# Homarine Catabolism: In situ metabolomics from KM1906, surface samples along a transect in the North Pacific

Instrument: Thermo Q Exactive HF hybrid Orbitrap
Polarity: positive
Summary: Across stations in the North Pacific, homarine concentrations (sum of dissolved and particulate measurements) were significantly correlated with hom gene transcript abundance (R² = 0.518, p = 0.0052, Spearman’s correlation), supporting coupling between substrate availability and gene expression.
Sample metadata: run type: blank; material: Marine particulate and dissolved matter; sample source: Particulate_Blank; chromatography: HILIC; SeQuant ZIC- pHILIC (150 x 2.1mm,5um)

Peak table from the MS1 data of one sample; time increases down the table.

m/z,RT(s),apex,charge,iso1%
255.087,646,8.6e4,1,26
90.055,646,8.5e4,-,-
196.062,646,3.6e4,-,-
158.071,646,3.5e4,-,-
273.127,646,3.2e4,-,-
89.060,646,2.9e4,-,-
287.117,646,2.8e4,-,-
291.069,647,5.3e4,-,-
141.005,647,3.6e4,-,-
315.301,647,2.9e4,-,-
134.100,648,4.5e4,-,-
170.118,648,3.1e4,-,-
84.045,649,5.9e4,-,-
160.181,649,4.4e4,-,-
227.242,649,3.6e4,-,-
360.150,649,2.4e4,-,-
62.982,650,3.6e4,-,-
156.983,650,3.5e4,-,-
369.135,650,3.2e4,-,-
340.348,650,2.9e4,-,-
73.532,651,9.9e4,-,-
245.008,651,3.7e4,-,-
180.102,651,2.3e4,-,-
176.139,651,3.5e4,-,-
106.052,651,2.6e4,-,-
115.087,651,2.4e4,-,-
314.146,652,3.2e4,-,-
178.986,652,2.6e4,-,-
124.004,653,4.6e4,-,-
227.244,653,3.3e4,-,-
227.183,653,2.7e4,-,-
310.045,654,3.8e4,-,-
164.136,654,3.3e4,-,-
207.018,654,2.3e4,-,-
413.987,655,3.0e4,-,-
182.165,655,2.9e4,-,-
87.056,655,2.6e4,-,-
167.107,655,2.3e4,-,-
260.151,655,2.3e4,-,-
209.154,657,2.6e4,-,-
179.074,658,8.2e4,-,-
105.045,658,4.1e4,-,-
140.037,658,2.7e4,-,-
199.054,658,2.6e4,-,-
110.060,658,2.5e4,-,-
181.048,658,2.3e4,-,-
318.975,659,5.0e4,-,-
141.005,659,3.4e4,-,-
316.188,659,2.6e4,-,-
73.065,659,2.4e4,-,-
333.129,660,4.0e4,-,-
261.121,660,2.5e4,-,-
245.113,661,5.0e4,-,-
317.941,661,4.2e4,-,-
362.965,661,2.9e4,-,-
302.998,661,2.6e4,-,-
145.097,661,2.5e4,-,-
113.071,661,2.5e4,-,-
365.106,661,5.5e4,-,-
201.018,661,4.7e4,-,-
241.004,661,2.6e4,-,-
328.978,662,3.1e4,-,-
282.030,662,2.3e4,-,-
250.051,663,2.3e4,-,-
396.037,664,3.8e4,-,-
171.138,664,3.1e4,-,-
106.053,664,3.0e4,-,-
180.073,664,2.5e4,-,-
93.045,665,2.8e4,-,-
101.028,665,2.4e4,-,-
371.327,666,2.4e4,-,-
216.095,667,4.8e4,-,-
95.050,668,1.0e5,-,-
258.110,668,7.7e4,-,-
103.087,668,3.3e4,-,-
360.150,668,2.5e4,-,-
60.058,669,1.0e5,-,-
73.532,669,9.4e4,-,-
300.977,669,4.7e4,-,-
105.045,669,4.7e4,-,-
115.557,669,3.1e4,-,-
96.056,669,3.1e4,-,-
207.018,669,2.9e4,-,-
145.986,669,2.5e4,-,-
199.054,669,2.5e4,-,-
141.005,670,3.7e4,-,-
181.048,670,2.6e4,-,-
265.177,670,2.5e4,-,-
126.066,670,2.5e4,-,-
176.139,671,3.1e4,-,-
157.170,671,2.8e4,-,-
267.977,671,2.7e4,-,-
62.982,671,2.6e4,-,-
105.034,672,3.7e4,-,-
368.425,673,2.5e4,-,-
376.966,674,3.1e4,-,-
106.050,675,6.5e4,-,-
73.065,675,2.4e4,-,-
109.076,675,2.4e4,-,-
63.064,676,3.4e4,-,-
